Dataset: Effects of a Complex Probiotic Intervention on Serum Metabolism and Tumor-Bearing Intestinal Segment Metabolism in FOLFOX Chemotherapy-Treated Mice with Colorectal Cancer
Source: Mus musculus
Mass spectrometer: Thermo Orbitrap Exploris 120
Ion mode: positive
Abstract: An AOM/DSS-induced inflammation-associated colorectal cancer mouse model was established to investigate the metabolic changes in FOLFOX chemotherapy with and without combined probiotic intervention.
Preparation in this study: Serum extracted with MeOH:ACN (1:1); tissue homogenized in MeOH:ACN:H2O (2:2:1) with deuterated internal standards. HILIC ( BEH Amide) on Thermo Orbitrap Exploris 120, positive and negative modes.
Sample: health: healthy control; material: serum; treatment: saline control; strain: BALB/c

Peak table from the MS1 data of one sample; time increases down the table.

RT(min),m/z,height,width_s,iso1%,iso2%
1.83,827.663,1.1e6,7,61,-
1.83,532.338,9.3e5,4,-,-
1.83,116.079,8.8e5,3,-,-
1.83,647.511,7.0e5,5,-,-
1.84,140.002,2.5e6,12,-,-
1.84,1031.700,1.9e6,3,-,-
1.84,115.519,1.2e6,3,-,-
1.84,999.682,1.1e6,3,64,-
1.84,1099.766,1.1e6,6,60,-
1.84,1101.781,1.1e6,3,-,-
1.84,186.222,9.5e5,74,-,-
1.84,592.435,7.4e5,5,-,-
1.84,602.416,7.3e5,3,-,-
1.84,509.345,6.5e5,3,-,-
1.84,98.975,6.5e5,6,-,-
1.84,1052.171,5.1e5,3,140,-
1.84,142.035,4.9e5,8,-,-
1.85,1029.686,3.0e6,4,53,-
1.85,975.678,1.6e6,3,-,-
1.85,598.388,1.2e6,4,39,-
1.85,521.291,1.1e6,3,-,-
1.85,594.486,1.1e6,7,-,-
1.85,961.661,9.9e5,4,-,-
1.85,1027.665,9.5e5,5,-,-
1.85,130.086,9.4e5,5,-,-
1.85,219.076,9.3e5,6,-,-
1.85,985.661,7.7e5,3,-,-
1.85,113.076,6.9e5,3,-,-
1.85,743.570,6.2e5,3,-,-
1.85,1057.655,4.8e5,3,-,-
1.86,566.417,2.8e6,5,30,-
1.86,1013.654,2.6e6,4,64,-
1.86,745.587,2.1e6,5,51,-
1.86,497.295,2.1e6,3,-,-
1.86,112.964,2.1e6,3,-,-
1.86,1038.660,2.0e6,3,-,-
1.86,110.298,1.9e6,3,-,-
1.86,455.188,1.8e6,3,-,-
1.86,184.077,1.5e6,5,-,-
1.86,228.098,1.2e6,4,-,-
1.86,600.400,1.2e6,5,54,-
1.86,70.065,1.0e6,15,-,-
1.86,1002.659,8.2e5,4,-,-
1.86,576.400,7.7e5,5,-,-
1.86,1039.160,7.4e5,3,-,-
1.86,110.409,5.4e5,3,-,-
1.86,539.313,5.2e5,4,-,-
1.87,497.390,2.8e6,3,-,-
1.87,1057.720,2.5e6,4,68,-
1.87,464.312,2.3e6,4,20,-
1.87,118.186,2.1e6,3,-,-
1.87,977.656,1.5e6,3,-,-
1.87,1119.734,1.3e6,3,-,-
1.87,596.372,1.2e6,4,-,-
1.87,199.001,1.1e6,14,-,-
1.87,1045.627,1.1e6,4,99,-
1.87,124.086,1.1e6,4,-,-
1.87,158.012,1.0e6,13,-,-
1.87,594.309,1.0e6,4,-,-
1.87,747.601,9.9e5,3,-,-
1.87,165.051,8.7e5,11,-,-
1.87,1051.668,7.7e5,4,-,-
1.87,200.997,4.4e5,10,-,-
1.88,1105.720,2.7e6,3,-,-
1.88,566.456,2.6e6,4,-,-
1.88,592.472,2.2e6,3,32,-
1.88,560.370,1.8e6,3,-,-
1.88,1061.658,1.8e6,5,58,-
1.88,1069.631,1.4e6,4,52,-
1.88,118.298,1.3e6,3,-,-
1.88,989.655,1.3e6,3,-,-
1.88,1117.716,1.1e6,3,-,-
1.88,1086.659,1.1e6,3,-,-
1.88,576.344,8.2e5,3,-,-
1.88,382.259,7.6e5,3,-,-
1.88,1077.690,6.4e5,7,-,-
1.88,142.086,6.3e5,3,-,-
1.88,107.049,4.6e5,3,-,-
1.89,751.463,1.9e6,3,-,-
1.89,1025.656,1.8e6,5,66,-
1.89,771.428,1.5e6,3,-,-
1.89,590.384,1.4e6,3,-,-
1.89,120.853,9.5e5,3,-,-
1.89,123.520,7.3e5,3,-,-
1.89,120.964,5.4e5,3,-,-
1.89,127.516,4.8e5,4,-,-
1.90,118.746,2.4e6,3,-,-
1.90,582.425,1.3e6,3,-,-
1.90,565.329,1.3e6,3,-,-
1.92,118.410,1.2e6,3,-,-
1.92,116.638,1.1e6,3,-,-
1.92,136.086,8.6e5,3,-,-
1.92,131.345,7.3e5,3,-,-
1.93,116.192,3.0e6,3,-,-
1.93,909.547,2.7e6,3,-,-
1.93,1053.688,2.6e6,3,-,-
1.93,564.441,2.2e6,3,-,-
1.93,131.094,2.0e6,5,-,-
1.93,468.310,1.7e6,3,-,-
1.94,116.079,2.6e6,3,-,-
1.95,113.413,2.2e6,4,-,-
1.95,115.744,1.9e6,3,-,-
1.95,578.395,9.9e5,5,-,-
1.96,113.076,2.5e6,4,-,-
1.96,115.631,1.8e6,5,-,-
1.96,908.607,1.2e6,4,-,-
1.96,226.159,7.6e5,8,-,-
1.97,861.548,2.6e6,3,-,-
1.97,127.031,2.1e6,3,-,-
1.97,130.086,1.6e6,3,-,-
1.97,1015.161,1.2e6,3,-,-
1.98,601.516,3.0e6,3,-,-
1.98,124.086,2.9e6,4,-,-
1.98,104.107,1.9e6,6,-,-
1.98,124.084,1.1e6,5,-,-
1.98,124.337,1.1e6,3,-,-
1.99,496.630,2.9e6,5,-,-
1.99,866.579,2.6e6,3,-,-
1.99,1029.626,2.2e6,3,53,-
1.99,594.308,2.0e6,4,-,-
1.99,124.210,1.8e6,3,-,-
1.99,507.325,1.4e6,3,-,-
1.99,515.313,1.3e6,3,-,-
2.00,554.391,2.5e6,5,-,-
2.02,995.608,2.3e6,3,-,-
2.02,516.305,2.2e6,2,-,-
2.02,440.336,7.0e5,2,-,-
2.03,492.309,1.9e6,3,-,-
2.03,460.281,1.2e6,2,-,-
2.03,574.316,1.1e6,3,-,-
2.03,704.578,1.1e6,4,-,-
2.03,812.543,8.9e5,5,-,-
2.03,582.321,4.8e5,4,-,-
2.03,377.146,4.3e5,3,-,-
2.03,186.222,3.5e5,9,-,-
2.04,138.055,2.2e6,4,-,-
2.04,492.249,2.1e6,3,27,-
2.04,490.291,1.5e6,3,-,-
2.04,562.326,1.5e6,4,-,-
2.04,436.282,1.5e6,2,-,-
2.04,416.337,1.4e6,3,-,-
2.04,506.264,1.3e6,3,-,-
2.04,414.322,1.3e6,3,26,-
2.04,782.570,1.2e6,7,51,-
2.04,813.683,1.1e6,5,-,-
2.04,810.601,7.9e5,7,48,-
2.04,784.583,6.8e5,7,-,-
2.04,313.273,6.6e5,3,-,-
2.04,171.149,6.3e5,35,-,-
2.04,508.412,6.0e5,2,-,-
2.04,538.232,4.2e5,3,-,-
2.04,170.117,4.0e5,3,-,-
2.04,114.091,3.8e5,34,-,-
2.04,527.381,3.7e5,3,-,-
2.04,921.588,3.6e5,3,-,-
2.04,629.543,2.7e5,3,-,-
2.04,598.318,2.3e5,3,-,-
2.04,92.037,2.2e5,24,-,-
2.04,910.549,2.0e5,5,-,-
2.04,570.349,2.0e5,3,-,-
2.04,111.092,1.9e5,34,-,-
2.04,188.023,1.8e5,5,-,-
2.04,689.559,1.5e5,4,-,-
2.05,584.371,2.5e6,3,30,-
2.05,786.601,2.4e6,7,41,21
2.05,558.320,1.5e6,3,36,28
2.05,466.329,1.1e6,3,-,-
2.05,538.386,1.1e6,4,30,-
2.05,86.096,9.6e5,5,-,-
2.05,114.066,7.2e5,35,-,-
2.05,806.569,7.1e5,7,50,-
2.05,248.168,6.4e5,3,-,-
2.05,219.076,5.4e5,8,-,-
2.05,514.230,5.2e5,3,-,-
2.05,498.258,4.7e5,3,-,-
2.05,490.327,4.4e5,3,-,-
2.05,342.336,4.0e5,5,-,-
2.05,650.897,3.6e5,7,-,-
2.05,582.292,3.0e5,3,-,-
2.05,737.579,2.9e5,3,-,-
2.05,811.668,2.7e5,4,-,-
2.05,191.082,2.7e5,21,-,-
2.05,526.431,2.1e5,17,-,-
2.05,790.555,1.9e5,3,-,-
2.05,784.514,1.8e5,3,-,-
2.05,658.510,1.7e5,8,-,-
2.06,169.076,1.4e6,19,-,-
2.06,412.306,1.2e6,3,25,-
2.06,452.277,9.6e5,3,-,-
2.06,672.409,8.2e5,6,64,-
2.06,479.230,8.0e5,5,29,-
2.06,203.081,5.0e5,9,-,-
2.06,88.076,4.6e5,29,-,-
2.06,122.071,4.1e5,24,-,-
2.06,925.520,4.0e5,4,51,-
2.06,128.071,2.6e5,18,-,-
2.06,570.458,2.4e5,9,-,-
2.06,927.532,2.0e5,3,-,-
2.06,588.365,1.9e5,3,-,-
2.06,526.351,1.6e5,3,-,-
2.06,184.003,1.6e5,11,-,-
2.06,189.066,1.5e5,24,-,-
2.06,780.553,1.4e5,6,-,-
2.06,157.076,1.3e5,8,-,-
2.06,139.123,1.1e5,32,-,-
2.07,584.335,1.9e6,3,34,10
2.07,358.259,1.3e6,3,25,-
2.07,128.082,1.2e6,23,-,-
2.07,85.076,1.2e6,16,-,-
2.07,452.313,7.5e5,3,24,-
2.07,694.422,7.3e5,9,77,-
2.07,716.436,6.8e5,10,-,-
2.07,538.350,6.3e5,5,26,-
2.07,275.142,5.5e5,3,-,-
2.07,462.335,5.3e5,3,-,-
2.07,658.287,4.7e5,4,43,-
2.07,909.544,4.5e5,5,-,-
2.07,381.254,4.2e5,5,-,-
2.07,211.039,3.3e5,6,-,-
2.07,162.066,2.6e5,17,-,-
2.07,163.050,2.6e5,33,-,-
2.07,920.586,2.2e5,3,-,-
2.07,228.196,1.9e5,21,-,-
2.07,186.066,1.9e5,21,-,-
2.07,606.370,1.8e5,7,-,-
2.07,619.273,1.7e5,4,-,-
2.07,137.107,1.6e5,32,-,-
2.07,279.093,1.3e5,34,-,-
2.07,370.368,1.2e5,5,-,-
2.07,832.643,1.0e5,3,-,-
2.07,115.050,1.0e5,19,-,-
2.08,240.102,2.9e6,5,16,-
2.08,386.290,2.5e6,3,21,-
2.08,440.314,2.4e6,3,22,-
2.08,118.032,1.4e6,17,-,-
2.08,536.335,9.0e5,4,32,-
2.08,100.039,5.4e5,9,-,-
2.08,171.092,5.0e5,15,-,-
2.08,279.159,4.2e5,76,-,-
2.08,159.076,3.7e5,9,-,-
2.08,149.023,3.5e5,76,-,-
2.08,177.066,2.9e5,29,-,-
2.08,196.081,2.6e5,3,-,-
2.08,84.044,2.6e5,32,-,-
2.08,476.309,2.5e5,5,-,-
2.08,99.055,2.3e5,32,-,-
2.08,145.076,2.3e5,29,-,-
2.08,140.118,2.3e5,33,-,-
2.08,130.159,2.2e5,28,-,-
2.08,566.417,2.1e5,3,-,-
2.08,158.060,1.8e5,9,-,-
2.08,603.301,1.4e5,4,-,-
2.08,164.082,1.1e5,32,-,-
2.08,402.098,8.2e4,7,-,-
2.08,88.051,8.2e4,20,-,-
2.08,72.044,8.0e4,15,-,-
2.09,388.306,1.4e6,3,25,-
2.09,297.145,1.3e6,3,-,-
2.09,552.403,1.2e6,3,31,-
2.09,583.255,1.2e6,7,37,8
2.09,97.076,3.8e5,33,-,-
2.09,352.151,3.7e5,5,-,-
2.09,172.087,2.5e5,27,-,-
2.09,370.174,2.4e5,3,-,-
2.09,101.071,2.2e5,33,-,-
2.09,354.200,2.1e5,3,-,-
2.09,248.132,2.1e5,6,-,-
2.09,155.118,1.8e5,32,-,-
2.09,161.071,1.7e5,16,-,-
2.09,308.140,1.6e5,3,-,-
2.09,212.092,1.2e5,5,-,-
2.09,106.040,6.9e4,19,-,-
2.10,384.275,1.6e6,3,23,-
2.10,125.071,1.0e6,32,-,-
2.10,332.218,8.9e5,4,18,-
2.10,534.319,6.1e5,4,24,-
2.10,286.201,5.6e5,5,16,-
2.10,716.937,5.0e5,11,-,-
2.10,130.065,4.6e5,19,-,-
2.10,274.274,4.6e5,34,-,-
2.10,107.049,3.8e5,34,-,-
2.10,498.320,2.3e5,3,-,-
2.10,598.291,2.2e5,3,-,-
2.10,491.361,1.5e5,3,-,-
2.10,356.243,1.1e5,3,-,-
2.10,127.087,8.5e4,29,-,-
2.10,195.123,7.5e4,30,-,-
2.10,246.197,7.4e4,25,-,-
2.10,120.028,6.9e4,14,-,-
2.12,279.134,1.9e6,3,-,-
2.12,319.127,1.2e6,3,14,-
2.12,335.101,8.2e5,3,-,-
2.12,158.129,2.2e5,33,-,-
2.12,188.082,2.0e5,33,-,-
2.12,549.319,9.6e4,3,-,-
2.12,121.065,8.8e4,4,-,-
2.12,276.098,8.7e4,9,-,-
2.12,132.077,8.3e4,21,-,-
2.12,137.071,7.4e4,20,-,-
2.12,702.535,5.6e4,22,-,-
2.13,512.371,1.2e6,3,27,-
2.13,180.066,8.9e5,4,9,-
2.13,258.108,4.2e5,3,-,-
2.13,536.371,3.5e5,3,-,-
2.13,126.066,3.3e5,5,-,-
2.13,524.278,3.0e5,3,-,-
2.13,554.382,1.7e5,3,-,-
2.13,206.118,1.6e5,5,-,-
2.13,101.107,7.1e4,14,-,-
2.13,183.077,5.9e4,22,-,-
2.14,108.056,1.8e6,10,-,-
2.14,562.350,1.1e6,3,30,-
2.14,578.322,7.9e5,3,-,-
2.14,738.449,5.9e5,10,76,-
2.14,510.320,2.9e5,3,-,-
2.14,186.113,2.3e5,6,-,-
2.14,550.317,1.5e5,3,-,-
2.14,296.064,1.2e5,3,-,-
2.14,273.181,9.7e4,3,-,-
2.14,200.997,6.4e4,6,-,-
2.14,201.066,5.9e4,8,-,-
2.15,500.277,5.7e5,3,-,-
2.15,382.259,1.8e5,3,-,-
2.15,299.118,1.3e5,3,-,-
2.15,290.269,1.0e5,31,-,-
2.15,233.092,8.2e4,13,-,-
2.15,344.243,8.0e4,3,-,-
2.15,346.166,6.9e4,4,-,-
2.16,160.133,3.1e6,4,8,-
2.16,760.462,4.8e5,11,70,-
2.16,526.350,4.2e5,3,-,-
2.16,508.340,3.8e5,4,-,-
2.16,273.048,3.0e5,4,-,-
2.16,143.082,2.6e5,32,-,-
2.16,537.339,2.6e5,6,-,-
2.16,274.201,2.4e5,4,-,-
2.16,216.113,2.3e5,3,-,-
2.16,135.092,2.1e5,13,-,-
2.16,199.087,1.9e5,4,-,-
2.16,257.074,1.4e5,4,-,-
2.16,168.074,8.9e4,28,-,-
2.16,281.090,5.9e4,27,-,-
2.16,184.049,5.8e4,15,-,-
2.17,360.275,9.7e5,3,-,-
2.17,333.171,8.4e5,4,22,-
2.17,316.145,7.2e5,4,21,-
2.17,189.114,2.6e5,8,-,-
2.17,139.048,1.4e5,20,-,-
2.17,146.093,7.6e4,18,-,-
2.17,284.186,6.8e4,3,-,-
2.17,187.087,5.9e4,6,-,-
2.19,358.259,9.3e5,4,-,-
2.19,150.064,7.7e5,28,-,-
2.19,550.291,4.1e5,4,28,-
2.19,166.038,2.6e5,23,-,-
2.19,99.092,2.3e5,12,-,-
2.19,203.022,1.3e5,4,-,-
2.19,168.066,1.0e5,19,-,-
2.20,534.318,7.2e5,4,26,-
2.20,224.074,1.2e5,4,-,-
2.20,259.116,9.5e4,4,-,-
2.21,498.320,1.3e6,3,24,-
2.21,782.475,4.1e5,11,66,-
2.21,237.149,1.4e5,3,-,-
2.21,805.491,1.2e5,9,-,-
2.21,158.027,1.2e5,3,-,-
2.21,113.107,6.4e4,25,-,-
2.22,146.027,2.9e6,4,5,4
2.22,185.071,7.4e5,4,11,-
2.22,202.098,6.7e5,4,12,-
2.22,576.330,1.8e5,4,-,-
2.22,204.077,1.3e5,26,-,-
2.22,100.022,1.2e5,4,-,-
2.22,140.082,1.0e5,30,-,-
2.22,642.154,9.5e4,6,-,-
2.22,150.055,7.8e4,28,-,-
2.22,509.204,6.6e4,4,-,-
2.22,376.142,6.0e4,4,-,-
2.23,205.097,5.0e5,4,-,-
2.23,180.102,2.0e5,6,-,-
2.23,578.346,1.3e5,3,-,-
2.23,340.137,1.2e5,3,-,-
2.23,134.118,7.5e4,6,-,-
2.23,250.148,7.0e4,4,-,-
2.24,131.082,8.3e5,32,6,-
2.24,330.228,5.0e5,4,-,-
2.24,255.080,2.6e5,3,-,-
2.24,527.661,2.6e5,6,90,-
2.24,512.986,1.8e5,5,54,-
2.24,195.113,7.4e4,12,-,-
2.24,88.112,7.3e4,18,-,-
2.24,498.645,6.2e4,8,-,-
2.26,108.056,2.5e6,7,5,-
2.26,130.098,6.5e5,12,-,-
2.26,97.040,4.8e5,24,-,-
2.26,542.338,3.3e5,6,89,-
2.26,81.045,2.9e5,34,-,-
2.26,538.387,2.6e5,3,-,-
2.26,272.186,1.1e5,6,-,-
2.26,213.123,6.2e4,10,-,-
